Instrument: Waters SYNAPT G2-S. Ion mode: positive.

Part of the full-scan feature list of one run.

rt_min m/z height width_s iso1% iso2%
7.25 486.499 3.8e2 2 - -
7.25 685.194 7.3e2 3 - -
7.25 687.185 5.0e2 4 - -
7.26 411.102 5.9e2 2 - -
7.26 515.525 4.1e2 3 - -
7.26 948.252 4.0e2 1 - -
7.27 1054.276 4.6e2 5 - -
7.27 874.249 4.1e2 4 - -
7.29 98.974 4.7e2 4 - -
7.30 909.243 4.4e2 1 - -
7.30 761.211 3.7e2 6 - -
7.31 305.296 4.9e2 4 - -
7.37 908.229 4.5e2 8 - -
7.39 982.260 4.8e2 4 - -
7.39 251.031 8.1e2 5 - -
7.40 612.167 4.1e2 10 - -
7.40 1038.527 6.3e2 4 - -
7.42 1035.625 6.6e2 3 40 -
7.42 907.238 6.1e2 9 - -
7.43 382.196 5.8e2 6 - -
7.45 1021.563 8.2e2 2 40 29
7.45 1017.100 4.3e2 4 53 -
7.45 761.193 4.0e2 6 - -
7.46 520.236 8.1e2 5 - -
7.46 161.042 7.9e2 3 - -
7.46 504.263 7.5e2 6 - -
7.46 499.308 5.9e2 5 - -
7.46 541.244 5.7e2 3 - -
7.46 1038.580 5.7e2 7 - -
7.46 1059.513 4.6e2 5 - -
7.46 237.054 4.6e2 3 - -
7.46 1017.111 4.3e2 4 54 -
7.46 560.228 8.5e2 8 - -
7.46 982.252 7.6e2 7 - -
7.46 336.091 7.4e2 8 - -
7.46 321.249 7.3e2 4 - -
7.46 1054.558 6.7e2 4 68 34
7.46 576.203 6.6e2 7 - -
7.46 119.014 6.3e2 1 - -
7.46 558.347 6.3e2 3 - -
7.46 1002.576 6.0e2 8 - -
7.46 1021.549 5.8e2 4 56 -
7.46 717.332 4.3e2 9 - -
7.46 486.255 3.9e2 8 - -
7.47 909.236 4.9e2 10 - -
7.47 1051.652 4.2e2 5 72 -
7.47 103.019 5.1e2 1 - -
7.47 520.322 3.7e2 2 - -
7.47 279.130 3.7e2 3 - -
7.48 1018.619 5.0e2 4 - -
7.48 265.044 4.5e2 7 - -
7.48 98.973 4.1e2 9 - -
7.48 536.151 4.0e2 10 - -
7.48 1039.583 3.8e2 5 - -
7.48 716.330 8.0e2 7 - -
7.48 354.164 6.4e2 8 - -
7.48 983.250 4.1e2 5 - -
7.50 611.175 4.1e2 11 - -
7.51 908.237 6.7e2 9 - -
7.54 455.108 5.3e2 4 - -
7.56 115.019 8.0e2 9 - -
7.56 265.045 6.6e2 2 - -
7.57 949.267 5.6e2 2 - -
7.57 1056.267 4.4e2 9 52 -
7.57 873.255 4.1e2 2 - -
7.57 835.218 6.7e2 6 - -
7.57 874.246 5.7e2 7 - -
7.57 874.254 5.8e2 1 - -
7.57 250.072 4.4e2 8 - -
7.57 947.276 3.9e2 2 - -
7.58 762.199 3.7e2 4 - -
7.58 799.231 4.1e2 2 76 77
7.60 514.519 8.2e2 2 - -
7.60 908.232 7.6e2 2 - -
7.60 980.254 7.0e2 5 93 -
7.60 949.258 6.2e2 1 - -
7.60 1054.269 5.0e2 3 - -
7.60 1023.277 4.9e2 11 - -
7.61 873.247 7.4e2 6 - -
7.61 279.131 6.3e2 6 - -
7.61 253.027 3.7e2 7 - -
7.62 284.327 4.1e2 2 - -
7.62 349.106 7.2e2 6 - -
7.62 875.243 5.4e2 2 61 -
7.62 949.267 4.6e2 2 - -
7.63 981.254 6.5e2 14 - -
7.63 71.048 6.1e2 8 - -
7.63 258.274 3.7e2 2 - -
7.63 427.074 4.5e2 7 - -
7.63 687.192 3.9e2 2 - -
7.63 107.014 3.8e2 6 - -
7.63 761.200 7.8e2 4 46 -
7.63 182.186 6.2e2 14 - -
7.63 947.261 5.2e2 9 - -
7.63 136.009 5.1e2 1 - -
7.63 612.166 4.0e2 1 - -
7.63 950.262 3.9e2 8 52 -
7.63 1055.273 3.8e2 10 - -
7.64 908.237 8.4e2 9 55 -
7.64 1022.278 5.9e2 13 - -
7.64 334.331 5.6e2 9 - -
7.64 983.246 3.7e2 1 60 37
7.64 486.493 6.2e2 9 39 -
7.64 305.296 5.7e2 11 - -
7.64 262.055 4.2e2 5 - -
7.64 252.031 4.2e2 8 - -
7.64 240.263 4.0e2 10 - -
7.64 948.264 6.6e2 8 62 -
7.65 907.239 8.8e2 15 - -
7.65 361.086 7.5e2 4 - -
7.65 983.254 4.9e2 9 - -
7.72 92.999 7.0e2 8 - -
7.72 1021.283 5.0e2 9 - -
7.72 104.998 4.4e2 10 - -
7.72 610.177 4.3e2 1 - -
7.72 687.183 4.0e2 8 57 -
7.72 250.074 5.5e2 19 - -
7.72 103.019 5.5e2 12 - -
7.73 536.154 4.7e2 1 - -
7.73 873.236 3.7e2 1 - -
7.73 983.259 4.1e2 2 - -
7.73 980.250 7.2e2 2 87 -
7.73 947.268 6.5e2 2 - -
7.73 284.325 5.1e2 4 - -
7.73 334.334 4.1e2 2 - -
7.73 81.069 4.1e2 5 - -
7.73 761.210 3.9e2 2 - -
7.74 687.192 4.1e2 1 - -
7.74 835.222 7.2e2 4 - -
7.74 515.528 3.7e2 7 - -
7.75 455.108 5.6e2 23 - -
7.75 1022.287 4.4e2 2 - -
7.75 834.207 4.1e2 1 - -
7.75 948.269 6.0e2 6 - -
7.75 447.122 3.9e2 5 - -
7.76 873.255 5.4e2 2 - -
7.76 337.088 5.4e2 2 - -
7.77 161.041 8.0e2 3 - -
7.77 486.487 3.9e2 4 - -
7.78 361.358 8.3e2 31 - -
7.78 458.461 8.1e2 5 - -
7.78 214.248 3.8e2 2 - -
7.78 1021.274 3.9e2 3 - -
7.78 1054.275 4.2e2 2 - -
7.79 907.229 5.5e2 1 - -
7.79 295.127 3.9e2 2 - -
7.80 980.256 6.2e2 9 - -
7.81 833.229 6.5e2 3 - -
7.81 313.031 4.6e2 3 - -
7.81 833.208 3.7e2 3 - -
7.81 948.264 6.0e2 8 - -
7.82 761.195 5.3e2 3 - -
7.82 1054.265 3.9e2 7 - -
7.82 1023.292 3.8e2 1 - -
7.83 364.181 4.7e2 7 - -
7.83 250.073 6.2e2 4 - -
7.84 334.331 5.7e2 6 - -
7.84 949.261 4.7e2 13 - -
7.84 875.247 5.0e2 3 - -
7.85 279.131 6.5e2 14 - -
7.85 313.034 3.7e2 7 - -
7.85 982.256 5.5e2 7 - -
7.85 906.227 4.5e2 5 - -
7.86 981.266 4.6e2 4 - -
7.88 834.230 6.1e2 4 - -
7.88 874.246 5.2e2 8 - -
7.91 835.223 5.3e2 3 - -
7.91 800.235 3.9e2 5 - -
7.93 686.189 8.5e2 6 - -
7.93 104.998 5.8e2 5 - -
7.94 305.297 5.9e2 19 - -
7.94 906.249 5.5e2 3 - -
7.94 1056.267 5.1e2 3 - -
7.94 237.059 5.9e2 1 - -
7.95 132.015 4.1e2 2 - -
7.96 237.051 4.6e2 2 - -
7.96 103.019 6.4e2 8 - -
7.96 982.244 4.4e2 5 - -
7.96 909.244 4.3e2 5 86 -
7.97 1022.278 3.8e2 3 - -
7.97 686.183 7.8e2 4 - -
7.97 949.259 3.9e2 3 - -
7.99 832.214 8.7e2 3 - -
7.99 980.255 7.8e2 9 - -
7.99 1055.267 4.4e2 3 - -
7.99 875.250 4.2e2 3 - -
7.99 762.197 3.9e2 3 - -
7.99 237.060 4.4e2 3 - -
8.00 687.185 5.4e2 4 - -
8.00 612.167 5.3e2 2 - -
8.00 173.059 4.1e2 1 - -
8.01 947.263 6.3e2 4 - -
8.01 334.330 5.2e2 11 - -
8.01 147.044 4.5e2 3 - -
8.01 907.246 6.5e2 5 - -
8.01 981.259 5.4e2 10 - -
8.02 237.051 4.8e2 8 - -
8.02 471.083 4.2e2 3 - -
8.02 908.228 6.0e2 3 91 -
8.02 336.993 3.9e2 3 22 -
8.02 262.055 3.8e2 3 - -
8.02 237.055 8.4e2 11 - -
8.03 163.039 3.9e2 3 - -
8.06 337.090 6.3e2 5 - -
8.06 873.248 6.1e2 8 - -
8.06 455.109 5.6e2 8 - -
8.07 262.059 4.8e2 1 - -
8.07 238.021 4.4e2 2 - -
8.07 364.180 3.7e2 4 - -
8.07 686.185 8.5e2 6 - -
8.07 136.010 4.8e2 2 - -
8.07 459.467 4.4e2 2 - -
8.07 486.496 4.4e2 2 - -
8.08 610.171 7.5e2 10 - -
8.08 835.214 4.6e2 2 - -
8.08 983.251 3.8e2 1 - -
8.10 536.154 4.0e2 7 - -
8.10 250.073 5.9e2 11 - -
8.11 427.073 5.5e2 5 - -
8.11 163.039 4.0e2 5 - -
8.14 686.188 7.0e2 4 - -
8.14 949.258 4.5e2 2 81 -
8.14 313.030 4.4e2 11 - -
8.14 233.240 3.7e2 4 - -
8.15 1022.287 3.9e2 4 - -
8.16 253.029 3.7e2 3 - -
8.17 908.237 6.7e2 29 - -
8.17 136.011 3.7e2 2 - -
8.17 471.079 3.7e2 4 - -
8.17 908.225 3.8e2 7 - -
8.17 240.264 3.7e2 3 - -
8.18 455.107 7.2e2 9 - -
8.18 1055.284 3.9e2 2 - -
8.18 364.185 4.7e2 3 - -
8.18 361.086 8.9e2 6 - -
8.18 835.215 5.5e2 3 58 -
8.18 907.248 5.1e2 1 - -
8.19 297.142 7.5e2 9 - -
8.19 104.999 6.6e2 2 - -
8.19 761.197 5.6e2 2 - -
8.19 147.045 5.1e2 3 - -
8.19 1022.277 4.8e2 4 - -
8.19 347.174 3.9e2 5 - -
8.19 173.059 3.7e2 5 - -
8.19 832.229 7.8e2 2 - -
8.19 981.252 6.8e2 1 - -
8.20 173.060 4.0e2 4 - -
8.23 833.227 8.3e2 3 - -
8.23 873.250 5.0e2 2 - -
8.23 313.032 4.1e2 9 - -
8.23 217.045 4.5e2 5 - -
8.23 610.171 7.2e2 12 - -
8.23 612.168 4.5e2 5 - -
8.23 298.175 4.1e2 1 - -
8.24 1095.291 4.0e2 5 - -
8.24 81.069 3.7e2 1 - -
8.24 980.254 7.8e2 2 - -
8.24 686.193 6.1e2 2 - -
8.24 354.161 5.6e2 8 - -
8.24 262.057 4.2e2 10 - -
8.25 906.238 8.4e2 12 - -
8.25 875.246 4.7e2 1 - -
8.25 240.263 4.0e2 4 - -
8.25 337.091 5.1e2 5 - -
8.25 341.214 4.0e2 9 - -
8.26 611.170 4.2e2 4 - -
8.26 269.111 4.7e2 5 - -
8.26 906.226 4.2e2 3 - -
8.27 253.027 3.7e2 5 - -
8.28 948.265 6.4e2 2 - -
8.28 364.182 4.4e2 4 - -
8.28 262.060 4.9e2 1 - -
8.28 947.263 4.8e2 6 - -
8.29 107.014 4.2e2 8 - -
8.29 981.255 7.1e2 7 - -
8.29 873.247 5.9e2 2 - -
8.30 685.191 8.7e2 2 - -
8.30 337.088 5.6e2 3 - -
8.30 219.082 3.8e2 3 - -
8.30 982.251 5.5e2 6 68 51
8.30 361.091 5.4e2 5 - -
8.30 182.187 5.0e2 4 - -
8.30 949.258 4.5e2 4 52 38
8.30 874.250 4.2e2 8 - -
8.30 281.148 3.7e2 1 - -
8.31 1056.273 4.1e2 5 - -
8.31 237.060 3.7e2 2 - -
8.31 947.269 4.8e2 4 - -
8.31 173.060 4.3e2 9 - -
8.31 910.239 4.5e2 1 - -
8.31 136.009 4.5e2 2 - -
8.31 1054.273 3.7e2 3 - -
8.32 255.132 4.4e2 11 - -
8.32 132.014 3.7e2 7 - -
8.33 262.056 4.5e2 8 - -
8.33 1023.283 4.3e2 3 - -
8.33 471.082 3.8e2 12 - -
8.34 687.186 5.0e2 3 - -
8.34 536.152 3.7e2 5 - -
8.37 361.358 8.6e2 16 - -
8.40 982.253 5.6e2 8 - -
8.40 515.527 4.4e2 3 - -
8.40 161.047 4.2e2 4 - -
8.42 447.123 4.8e2 12 - -
8.42 833.231 6.5e2 3 - -
8.42 163.041 4.1e2 4 - -
8.42 113.003 5.9e2 15 - -
8.42 252.030 3.7e2 5 - -
8.43 237.057 6.8e2 3 - -
8.43 835.218 5.0e2 2 - -
8.43 298.173 3.7e2 4 - -
8.43 337.090 6.3e2 5 - -
8.44 1021.286 4.3e2 11 - -
8.44 980.266 3.7e2 1 - -
8.45 906.247 6.3e2 2 - -
8.45 214.249 4.6e2 1 - -
8.45 347.173 4.3e2 3 - -
8.45 1055.279 4.1e2 3 - -
8.45 445.082 4.0e2 2 - -
8.46 133.029 6.8e2 5 - -
8.46 875.248 4.6e2 2 - -
8.46 471.082 4.6e2 4 - -
8.46 237.053 7.2e2 1 - -
8.46 279.131 7.2e2 4 17 -
8.46 686.179 6.1e2 2 - -
8.46 337.087 4.5e2 3 - -
8.46 536.153 3.8e2 5 - -
8.48 324.187 5.5e2 10 - -
8.49 279.133 4.5e2 3 - -
8.50 219.009 4.1e2 7 - -
8.51 909.238 4.4e2 2 52 -
8.51 947.268 4.1e2 2 - -
8.51 515.528 3.8e2 5 - -
8.52 104.999 5.1e2 2 - -
8.52 240.263 4.0e2 4 - -
8.52 298.172 4.0e2 6 - -
8.52 237.052 6.7e2 6 - -
8.52 908.239 6.5e2 7 - -
8.52 907.251 3.9e2 2 - -
8.52 147.045 3.7e2 8 - -
8.52 334.331 5.9e2 7 - -
8.53 686.194 6.4e2 6 - -
8.53 874.248 3.8e2 8 - -
8.53 980.261 5.8e2 1 94 -
8.53 361.086 8.6e2 6 - -
8.54 907.239 6.3e2 6 47 -
8.54 873.250 5.2e2 5 - -
8.54 1056.269 3.9e2 7 74 -
8.56 686.178 4.7e2 4 - -
8.57 947.261 4.7e2 5 - -
8.60 980.255 6.2e2 7 - -
8.60 429.113 3.8e2 5 - -
8.60 217.046 3.7e2 7 - -
8.60 354.162 6.2e2 15 17 -
8.60 336.995 5.0e2 4 - -
8.61 263.100 8.6e2 5 - -
8.61 305.297 5.3e2 12 - -
8.61 536.158 3.7e2 4 - -
8.61 447.119 4.5e2 3 - -
8.61 163.039 4.5e2 2 - -
8.61 612.171 4.0e2 7 - -
8.62 486.493 4.5e2 2 - -
8.62 313.032 3.7e2 12 - -
8.62 906.249 5.5e2 2 - -
8.63 834.220 7.6e2 7 - -
8.63 252.030 3.7e2 9 - -
8.63 514.524 8.7e2 18 - -
8.63 265.045 6.1e2 9 - -
8.64 237.051 7.2e2 4 - -
8.64 284.325 5.2e2 2 - -
8.64 429.108 4.6e2 2 - -
8.64 250.073 5.4e2 8 - -
8.65 833.225 8.6e2 7 - -
8.65 251.019 5.7e2 14 - -
8.65 873.242 4.5e2 4 84 -
8.66 133.029 7.5e2 7 - -
8.66 119.014 7.4e2 15 - -
8.66 1055.280 3.9e2 3 - -
8.67 375.281 7.4e2 5 27 -
8.69 834.233 4.1e2 6 - -
8.73 925.596 7.7e2 5 41 -
8.73 785.575 6.3e2 6 63 -
8.74 1031.559 8.6e2 5 41 -
8.74 515.305 6.5e2 8 - -
8.74 908.567 5.9e2 4 - -
8.74 574.339 4.2e2 4 - -
8.74 536.312 3.9e2 7 - -
8.76 1050.591 5.0e2 4 28 -
8.76 576.224 4.5e2 8 - -
8.77 1031.570 6.3e2 7 35 -
8.77 319.235 5.4e2 8 - -
8.77 486.495 4.2e2 5 - -
8.77 539.268 4.1e2 5 - -
8.77 766.301 5.6e2 6 41 -
8.77 464.249 5.4e2 4 - -
8.82 467.337 7.4e2 6 44 -
8.83 471.081 7.6e2 6 - -
8.83 700.323 7.1e2 7 40 -
8.83 514.520 5.3e2 7 - -
8.83 136.011 4.7e2 15 - -
